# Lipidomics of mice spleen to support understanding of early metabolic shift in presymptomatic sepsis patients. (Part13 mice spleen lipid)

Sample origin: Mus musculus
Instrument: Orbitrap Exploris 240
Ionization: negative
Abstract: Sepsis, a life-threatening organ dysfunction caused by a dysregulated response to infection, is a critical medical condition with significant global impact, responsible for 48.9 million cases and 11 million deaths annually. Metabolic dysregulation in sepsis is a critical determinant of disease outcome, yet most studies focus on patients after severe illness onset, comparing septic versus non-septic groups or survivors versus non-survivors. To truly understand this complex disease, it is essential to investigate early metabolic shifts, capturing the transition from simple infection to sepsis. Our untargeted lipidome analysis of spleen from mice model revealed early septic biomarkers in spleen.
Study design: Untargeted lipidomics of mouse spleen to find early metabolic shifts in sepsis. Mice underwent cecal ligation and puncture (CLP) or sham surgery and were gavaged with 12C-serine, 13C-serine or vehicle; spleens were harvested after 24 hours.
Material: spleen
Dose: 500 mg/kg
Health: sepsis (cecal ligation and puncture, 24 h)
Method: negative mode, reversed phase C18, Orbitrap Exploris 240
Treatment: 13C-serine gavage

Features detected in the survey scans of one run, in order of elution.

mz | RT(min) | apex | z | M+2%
579.070 | 4.64 | 1.2e5 | 1 | 36
303.939 | 4.67 | 1.2e5 | - | -
869.533 | 4.68 | 5.9e5 | 1 | 19
263.889 | 4.68 | 1.2e5 | - | -
205.840 | 4.69 | 4.1e5 | - | -
261.892 | 4.69 | 2.0e5 | - | -
881.517 | 4.69 | 1.9e5 | 1 | 17
695.129 | 4.71 | 1.8e5 | 1 | -
502.859 | 4.72 | 1.8e5 | - | -
918.032 | 4.73 | 6.4e5 | - | -
921.030 | 4.73 | 6.0e5 | 1 | 60
942.068 | 4.73 | 5.5e5 | - | -
905.061 | 4.73 | 5.2e5 | - | -
908.060 | 4.73 | 2.6e5 | 1 | -
824.184 | 4.74 | 3.6e5 | - | -
952.096 | 4.74 | 3.1e5 | - | -
508.876 | 4.74 | 1.7e5 | - | -
203.074 | 4.75 | 5.6e5 | - | -
795.517 | 4.75 | 4.5e5 | 1 | -
440.888 | 4.75 | 4.2e5 | - | -
201.071 | 4.75 | 3.7e5 | - | -
310.931 | 4.75 | 3.6e5 | - | -
849.084 | 4.75 | 3.0e5 | - | -
848.088 | 4.75 | 2.9e5 | - | -
581.140 | 4.75 | 2.4e5 | - | -
864.192 | 4.75 | 2.3e5 | 1 | -
889.171 | 4.75 | 2.2e5 | - | -
576.863 | 4.75 | 2.2e5 | - | -
954.094 | 4.75 | 1.9e5 | - | -
899.080 | 4.75 | 1.9e5 | - | -
789.144 | 4.75 | 1.6e5 | - | -
297.047 | 4.76 | 8.2e5 | - | -
944.066 | 4.76 | 5.2e5 | - | -
871.184 | 4.76 | 5.0e5 | 1 | -
837.175 | 4.76 | 4.4e5 | - | -
838.175 | 4.76 | 3.7e5 | - | -
915.191 | 4.76 | 3.7e5 | 1 | -
839.172 | 4.76 | 3.6e5 | 1 | -
783.188 | 4.76 | 3.5e5 | 1 | -
857.114 | 4.76 | 3.2e5 | 1 | 65
880.062 | 4.76 | 3.1e5 | 1 | -
890.091 | 4.76 | 2.6e5 | 1 | -
846.165 | 4.76 | 2.5e5 | - | -
900.081 | 4.76 | 2.3e5 | - | -
847.161 | 4.78 | 3.5e5 | 1 | -
847.086 | 4.78 | 2.8e5 | - | -
298.047 | 4.78 | 2.5e5 | - | -
941.146 | 4.78 | 2.4e5 | - | -
916.086 | 4.78 | 2.2e5 | - | -
847.206 | 4.78 | 2.2e5 | - | -
971.101 | 4.78 | 2.2e5 | - | -
897.081 | 4.79 | 7.2e5 | - | -
886.118 | 4.79 | 5.3e5 | 1 | 56
828.196 | 4.79 | 4.5e5 | - | -
850.084 | 4.79 | 2.5e5 | - | -
638.833 | 4.79 | 2.0e5 | - | -
970.101 | 4.79 | 1.8e5 | - | -
931.074 | 4.79 | 1.5e5 | - | -
907.059 | 4.80 | 4.2e5 | - | -
923.141 | 4.80 | 4.0e5 | 1 | 65
943.069 | 4.80 | 3.5e5 | - | -
945.067 | 4.80 | 3.2e5 | 1 | -
919.032 | 4.81 | 4.1e5 | - | -
502.859 | 4.81 | 2.3e5 | - | -
942.148 | 4.81 | 2.0e5 | - | -
888.050 | 4.82 | 6.9e5 | 1 | -
906.062 | 4.82 | 3.6e5 | - | -
898.080 | 4.82 | 3.3e5 | - | -
917.168 | 4.82 | 2.1e5 | 1 | -
960.072 | 4.82 | 1.3e5 | - | -
920.165 | 4.82 | 1.2e5 | - | -
920.030 | 4.83 | 8.3e5 | - | -
887.504 | 4.85 | 1.4e5 | 1 | -
695.129 | 4.86 | 2.2e5 | 1 | 44
714.055 | 4.86 | 1.3e5 | 1 | 61
704.025 | 4.87 | 1.4e5 | - | -
706.023 | 4.87 | 1.2e5 | 1 | -
964.990 | 4.92 | 1.2e5 | - | -
857.131 | 4.93 | 6.0e5 | 1 | 61
903.980 | 4.93 | 5.8e5 | 1 | -
781.114 | 4.93 | 5.4e5 | 1 | 41
877.114 | 4.93 | 5.1e5 | 1 | 67
938.089 | 4.93 | 3.0e5 | 1 | 97
869.010 | 4.93 | 2.4e5 | 1 | 95
930.065 | 4.93 | 2.2e5 | - | -
937.016 | 4.93 | 1.3e5 | 1 | -
948.118 | 4.93 | 1.2e5 | 1 | 64
581.050 | 4.93 | 1.1e5 | 1 | -
905.978 | 4.94 | 8.5e5 | 1 | 64
779.115 | 4.94 | 5.8e5 | - | -
780.116 | 4.94 | 4.9e5 | - | -
806.134 | 4.94 | 3.4e5 | 1 | 58
934.067 | 4.94 | 3.2e5 | 1 | 51
699.094 | 4.94 | 2.2e5 | 1 | 44
976.019 | 4.94 | 1.9e5 | 1 | 37
965.989 | 4.94 | 1.8e5 | 1 | 67
974.019 | 4.94 | 1.7e5 | 1 | -
912.016 | 4.94 | 1.7e5 | 1 | -
799.140 | 4.94 | 1.6e5 | 1 | 52
939.012 | 4.94 | 1.6e5 | - | -
845.533 | 4.95 | 7.8e5 | 1 | 18
818.066 | 4.95 | 1.5e5 | 1 | 68
963.989 | 4.95 | 1.3e5 | - | -
922.560 | 5.04 | 1.5e5 | 1 | 27
953.121 | 5.12 | 1.7e5 | 1 | 82
803.105 | 5.12 | 1.4e5 | 1 | 54
588.467 | 5.14 | 1.7e5 | 1 | -
718.047 | 5.15 | 6.2e5 | 1 | -
728.108 | 5.15 | 6.1e5 | 1 | 82
695.995 | 5.15 | 3.5e5 | - | -
693.997 | 5.15 | 2.9e5 | 1 | -
788.074 | 5.15 | 1.7e5 | 1 | 72
662.083 | 5.15 | 1.6e5 | 1 | 46
702.030 | 5.15 | 1.5e5 | 1 | -
769.146 | 5.15 | 1.5e5 | 1 | 65
774.065 | 5.15 | 1.5e5 | 1 | 43
746.114 | 5.15 | 1.4e5 | - | -
727.033 | 5.15 | 1.3e5 | 1 | 79
745.502 | 5.15 | 1.1e5 | 1 | -
708.021 | 5.16 | 9.2e5 | 1 | 19
667.135 | 5.16 | 8.4e5 | 1 | 39
764.037 | 5.16 | 4.8e5 | 1 | 62
563.130 | 5.16 | 4.3e5 | 1 | 37
709.181 | 5.16 | 2.3e5 | 1 | 34
712.058 | 5.16 | 2.0e5 | 1 | -
679.046 | 5.16 | 1.6e5 | 1 | 45
758.004 | 5.16 | 1.3e5 | 1 | -
863.505 | 5.16 | 1.2e5 | 1 | -
747.114 | 5.16 | 1.1e5 | 1 | -
579.161 | 5.16 | 1.1e5 | 1 | 26
686.059 | 5.16 | 1.1e5 | 1 | -
789.144 | 5.17 | 7.7e5 | 1 | 62
671.099 | 5.17 | 2.7e5 | - | -
745.111 | 5.17 | 1.6e5 | - | -
754.008 | 5.18 | 2.4e5 | 1 | 99
672.100 | 5.18 | 2.1e5 | - | -
905.111 | 5.18 | 1.9e5 | 1 | 68
461.116 | 5.18 | 1.7e5 | 1 | -
673.097 | 5.18 | 1.7e5 | 1 | -
914.009 | 5.18 | 1.5e5 | 1 | -
720.078 | 5.18 | 1.4e5 | 1 | 68
696.996 | 5.18 | 1.4e5 | - | -
769.502 | 5.19 | 3.9e5 | 1 | -
881.518 | 5.19 | 3.6e5 | 1 | 22
916.007 | 5.19 | 1.7e5 | 1 | 63
697.992 | 5.19 | 1.6e5 | 1 | 30
738.135 | 5.20 | 7.8e5 | 1 | 41
239.949 | 5.20 | 7.2e5 | - | -
225.897 | 5.20 | 7.0e5 | - | -
352.853 | 5.20 | 5.0e5 | - | -
215.868 | 5.20 | 5.0e5 | - | -
221.025 | 5.20 | 5.0e5 | 1 | -
231.932 | 5.20 | 4.4e5 | - | -
217.866 | 5.20 | 3.1e5 | - | -
229.920 | 5.20 | 2.8e5 | - | -
205.988 | 5.20 | 2.8e5 | - | -
227.894 | 5.20 | 2.5e5 | - | -
241.946 | 5.20 | 2.5e5 | - | -
741.077 | 5.20 | 1.6e5 | - | -
737.061 | 5.20 | 1.4e5 | - | -
696.093 | 5.20 | 1.3e5 | 1 | -
850.038 | 5.24 | 2.1e5 | 1 | 28
231.918 | 5.24 | 2.0e5 | - | -
209.834 | 5.24 | 1.8e5 | - | -
774.039 | 5.24 | 1.8e5 | 1 | 80
848.041 | 5.24 | 1.6e5 | - | -
313.968 | 5.24 | 1.3e5 | - | -
840.008 | 5.25 | 3.9e5 | 1 | 40
838.010 | 5.25 | 3.5e5 | 1 | -
755.114 | 5.26 | 2.9e5 | 1 | 49
830.117 | 5.26 | 1.6e5 | - | -
829.979 | 5.27 | 2.1e5 | - | -
929.016 | 5.28 | 2.0e5 | - | -
903.980 | 5.28 | 1.4e5 | - | -
297.047 | 5.28 | 1.3e5 | - | -
891.010 | 5.29 | 3.1e5 | 1 | 83
901.038 | 5.29 | 2.6e5 | 1 | 61
867.009 | 5.29 | 2.1e5 | - | -
653.089 | 5.29 | 2.1e5 | 1 | 70
928.014 | 5.29 | 2.1e5 | - | -
203.074 | 5.29 | 1.8e5 | - | -
915.022 | 5.29 | 1.5e5 | - | -
919.025 | 5.29 | 1.2e5 | 1 | -
789.144 | 5.30 | 9.4e5 | - | -
790.144 | 5.30 | 7.7e5 | 1 | 37
831.112 | 5.30 | 5.8e5 | 1 | -
802.121 | 5.30 | 5.7e5 | 1 | 66
833.034 | 5.30 | 4.8e5 | 1 | 74
203.087 | 5.30 | 4.6e5 | - | -
876.038 | 5.30 | 4.1e5 | 1 | -
815.141 | 5.30 | 4.0e5 | 1 | 47
744.227 | 5.30 | 2.1e5 | - | -
866.007 | 5.30 | 2.1e5 | - | -
632.493 | 5.30 | 1.7e5 | - | -
201.071 | 5.30 | 1.7e5 | - | -
294.885 | 5.30 | 1.5e5 | - | -
902.114 | 5.30 | 1.4e5 | - | -
731.176 | 5.30 | 1.2e5 | - | -
905.977 | 5.30 | 1.1e5 | - | -
903.116 | 5.31 | 2.5e5 | 1 | -
930.014 | 5.31 | 2.1e5 | 1 | 42
828.154 | 5.31 | 1.4e5 | - | -
824.545 | 5.31 | 1.3e5 | - | -
818.066 | 5.31 | 1.3e5 | - | -
938.042 | 5.31 | 1.2e5 | 1 | -
835.110 | 5.31 | 1.1e5 | - | -
745.550 | 5.34 | 4.9e5 | 1 | -
901.475 | 5.34 | 1.2e5 | - | -
907.535 | 5.35 | 1.5e5 | - | -
810.036 | 5.35 | 1.2e5 | - | -
848.545 | 5.36 | 2.0e5 | 1 | -
799.140 | 5.36 | 1.5e5 | 1 | -
806.497 | 5.37 | 7.7e5 | 1 | 24
839.505 | 5.37 | 1.6e5 | - | -
729.178 | 5.38 | 1.9e5 | - | -
966.547 | 5.38 | 1.2e5 | - | -
929.132 | 5.41 | 3.3e5 | 1 | 109
805.104 | 5.41 | 2.7e5 | - | -
1007.148 | 5.42 | 5.0e5 | 1 | 99
803.105 | 5.42 | 4.1e5 | - | -
956.151 | 5.42 | 3.6e5 | 1 | 82
874.050 | 5.42 | 1.8e5 | 1 | -
845.077 | 5.42 | 1.8e5 | 1 | 76
872.052 | 5.42 | 1.5e5 | 1 | -
806.097 | 5.42 | 1.1e5 | - | -
876.154 | 5.42 | 1.1e5 | 1 | 31
1030.047 | 5.43 | 4.1e5 | 1 | 47
1028.049 | 5.43 | 3.4e5 | 1 | -
785.180 | 5.43 | 2.4e5 | 1 | 60
1440.302 | 5.43 | 2.0e5 | 1 | 65
820.073 | 5.43 | 2.0e5 | 1 | -
1018.020 | 5.43 | 1.7e5 | 1 | -
818.030 | 5.43 | 1.6e5 | 1 | -
846.156 | 5.43 | 1.5e5 | 1 | 93
812.042 | 5.45 | 8.1e5 | 1 | -
842.127 | 5.45 | 5.2e5 | 1 | 38
1020.018 | 5.45 | 2.4e5 | 1 | 60
1038.077 | 5.45 | 1.4e5 | 1 | 75
837.045 | 5.45 | 1.2e5 | 1 | 42
884.050 | 5.47 | 1.3e5 | - | -
871.548 | 5.51 | 1.1e5 | 1 | -
987.476 | 5.53 | 1.4e5 | 1 | -
789.144 | 5.54 | 3.0e5 | 1 | 59
832.513 | 5.54 | 2.8e5 | 1 | 22
925.505 | 5.54 | 2.5e5 | 1 | 19
892.082 | 5.54 | 2.1e5 | - | -
901.038 | 5.54 | 1.4e5 | 1 | 76
903.114 | 5.54 | 1.2e5 | 1 | 54
779.116 | 5.56 | 9.0e5 | 1 | 93
806.135 | 5.56 | 7.9e5 | 1 | 59
798.529 | 5.56 | 3.4e5 | 1 | 24
894.085 | 5.56 | 2.3e5 | 1 | 40
928.015 | 5.56 | 1.7e5 | 1 | 99
833.036 | 5.56 | 1.6e5 | - | -
797.533 | 5.56 | 1.5e5 | - | -
815.138 | 5.56 | 1.5e5 | 1 | 66
835.033 | 5.56 | 1.5e5 | 1 | 43
891.008 | 5.56 | 1.2e5 | 1 | 88
902.113 | 5.56 | 1.2e5 | - | -
876.038 | 5.57 | 1.8e5 | 1 | -
831.113 | 5.57 | 1.6e5 | 1 | -
834.037 | 5.57 | 1.4e5 | - | -
205.840 | 5.64 | 4.9e5 | - | -
207.837 | 5.64 | 4.8e5 | - | -
1038.078 | 5.64 | 3.7e5 | 1 | 77
341.049 | 5.64 | 3.2e5 | - | -
231.932 | 5.64 | 2.2e5 | - | -
303.939 | 5.64 | 1.5e5 | - | -
204.974 | 5.64 | 1.3e5 | - | -
221.889 | 5.64 | 1.3e5 | - | -
361.889 | 5.64 | 1.2e5 | - | -
352.854 | 5.64 | 1.1e5 | - | -
1030.047 | 5.65 | 6.9e5 | 1 | 43
1028.049 | 5.65 | 5.9e5 | 1 | -
1020.018 | 5.66 | 2.9e5 | 1 | 55
1018.020 | 5.66 | 2.0e5 | 1 | -
1009.129 | 5.68 | 6.3e5 | 1 | 71
956.152 | 5.68 | 3.4e5 | 1 | 67
942.547 | 5.68 | 1.1e5 | - | -
896.154 | 5.69 | 4.9e5 | 1 | -
257.819 | 5.69 | 2.3e5 | - | -
929.132 | 5.69 | 2.2e5 | 1 | 102
219.845 | 5.70 | 7.3e5 | - | -
1007.148 | 5.70 | 5.8e5 | 1 | -
255.822 | 5.71 | 2.1e5 | - | -
951.521 | 5.71 | 2.0e5 | 1 | 19
263.889 | 5.71 | 1.5e5 | - | -
833.518 | 5.72 | 3.2e5 | 1 | 18
229.874 | 5.72 | 1.5e5 | - | -
494.106 | 5.73 | 1.4e5 | 1 | -
346.018 | 5.73 | 1.2e5 | - | -
223.840 | 5.73 | 1.1e5 | - | -
743.139 | 5.74 | 8.2e5 | 1 | -
210.950 | 5.74 | 5.9e5 | - | -
256.955 | 5.74 | 5.0e5 | - | -
221.842 | 5.74 | 4.8e5 | - | -
493.242 | 5.74 | 3.3e5 | - | -
821.533 | 5.74 | 2.3e5 | 1 | 19
261.892 | 5.74 | 2.3e5 | - | -
760.492 | 5.74 | 2.0e5 | 1 | 22
492.109 | 5.74 | 1.4e5 | - | -
824.544 | 5.75 | 8.2e5 | 1 | 16
829.115 | 5.75 | 7.4e5 | 1 | 58
810.507 | 5.75 | 5.0e5 | 1 | 18
857.131 | 5.75 | 4.4e5 | 1 | -
789.144 | 5.75 | 3.3e5 | 1 | 54
860.112 | 5.75 | 1.9e5 | - | -
779.115 | 5.75 | 1.9e5 | 1 | 85
797.534 | 5.75 | 1.6e5 | - | -
870.002 | 5.75 | 1.4e5 | 1 | -
829.980 | 5.75 | 1.1e5 | 1 | 51
774.529 | 5.76 | 5.2e5 | 1 | 15
840.009 | 5.76 | 4.4e5 | 1 | 46
848.040 | 5.76 | 4.1e5 | 1 | 77
838.011 | 5.76 | 3.8e5 | 1 | -
817.158 | 5.76 | 2.2e5 | 1 | 70
952.051 | 5.76 | 1.9e5 | 1 | 110
863.162 | 5.77 | 4.1e5 | 1 | 64
944.020 | 5.77 | 1.6e5 | 1 | 56
747.115 | 5.77 | 1.2e5 | 1 | -
979.130 | 5.78 | 1.5e5 | 1 | 93
504.135 | 5.78 | 1.1e5 | - | -
942.023 | 5.78 | 1.1e5 | 1 | -
1038.078 | 5.82 | 5.2e5 | 1 | 80
219.892 | 5.82 | 1.2e5 | - | -
803.105 | 5.84 | 8.4e5 | 1 | 61
1007.148 | 5.84 | 7.8e5 | 1 | -
956.151 | 5.84 | 4.0e5 | 1 | 79
929.132 | 5.84 | 3.8e5 | 1 | -
849.111 | 5.84 | 1.5e5 | 1 | 58
952.139 | 5.84 | 1.3e5 | 1 | -
935.125 | 5.84 | 1.2e5 | 1 | 34
1020.018 | 5.85 | 6.8e5 | 1 | 52
1018.020 | 5.85 | 4.9e5 | 1 | -
931.130 | 5.85 | 4.3e5 | 1 | 53
768.016 | 5.86 | 2.7e5 | 1 | -
778.044 | 5.87 | 9.0e5 | 1 | 98
782.040 | 5.87 | 4.0e5 | 1 | 21
770.013 | 5.87 | 3.4e5 | 1 | 46
733.550 | 5.87 | 2.4e5 | 1 | 15
809.516 | 5.87 | 2.1e5 | - | -
788.073 | 5.88 | 5.2e5 | 1 | 81
741.154 | 5.88 | 1.2e5 | 1 | -
859.534 | 5.90 | 4.7e5 | 1 | 16
808.513 | 5.93 | 4.2e5 | - | -
769.501 | 5.93 | 1.2e5 | 1 | -
939.161 | 5.94 | 2.3e5 | 1 | 71
909.549 | 5.95 | 2.2e5 | 1 | 25
758.497 | 5.96 | 5.1e5 | 1 | 20
888.061 | 5.97 | 5.9e5 | 1 | 70
892.087 | 5.97 | 1.7e5 | 1 | 84
873.565 | 5.97 | 1.7e5 | - | -
866.008 | 5.97 | 1.4e5 | 1 | -
802.122 | 5.98 | 2.4e5 | - | -
876.040 | 5.98 | 1.8e5 | 1 | -
905.978 | 5.98 | 1.7e5 | 1 | 61
816.142 | 5.98 | 1.7e5 | - | -
905.112 | 5.98 | 1.6e5 | 1 | 34
928.015 | 5.98 | 1.4e5 | 1 | 97
903.980 | 5.98 | 1.4e5 | 1 | -
833.035 | 5.98 | 1.3e5 | 1 | 81
868.533 | 5.98 | 1.3e5 | 1 | -
903.116 | 5.98 | 1.2e5 | 1 | -
909.091 | 5.98 | 1.1e5 | 1 | 55
831.112 | 5.99 | 2.5e5 | 1 | 77
891.010 | 5.99 | 1.9e5 | 1 | 102
815.139 | 5.99 | 1.8e5 | - | -
873.159 | 5.99 | 1.8e5 | - | -
901.037 | 5.99 | 1.6e5 | 1 | 50
914.012 | 5.99 | 1.6e5 | 1 | 72
671.099 | 5.99 | 1.3e5 | - | -
299.002 | 6.05 | 2.6e5 | - | -
502.138 | 6.05 | 2.1e5 | 1 | -
953.123 | 6.06 | 1.9e5 | 1 | 102
874.100 | 6.08 | 7.6e5 | 1 | 42
846.011 | 6.08 | 3.2e5 | 1 | 39
817.152 | 6.08 | 2.7e5 | 1 | 71
878.126 | 6.08 | 2.6e5 | 1 | 70
844.014 | 6.08 | 2.0e5 | - | -
840.009 | 6.08 | 1.2e5 | - | -
849.008 | 6.08 | 1.1e5 | - | -
828.562 | 6.09 | 3.2e5 | - | -
900.576 | 6.09 | 1.8e5 | 1 | -
918.547 | 6.10 | 4.5e5 | 1 | -
723.145 | 6.10 | 3.7e5 | - | -
639.127 | 6.10 | 1.7e5 | - | -
773.204 | 6.10 | 1.5e5 | 1 | -
593.122 | 6.11 | 9.6e5 | 1 | -
980.516 | 6.11 | 2.7e5 | 1 | -
1048.507 | 6.11 | 1.8e5 | - | -
248.900 | 6.11 | 1.4e5 | - | -
1018.085 | 6.12 | 5.7e5 | - | -
824.548 | 6.12 | 4.6e5 | 1 | -
1027.116 | 6.12 | 2.8e5 | - | -
840.531 | 6.12 | 2.5e5 | - | -
993.186 | 6.12 | 1.7e5 | - | -
920.185 | 6.12 | 1.5e5 | - | -
596.122 | 6.12 | 1.5e5 | - | -
989.209 | 6.13 | 3.5e5 | - | -
997.160 | 6.13 | 3.3e5 | - | -
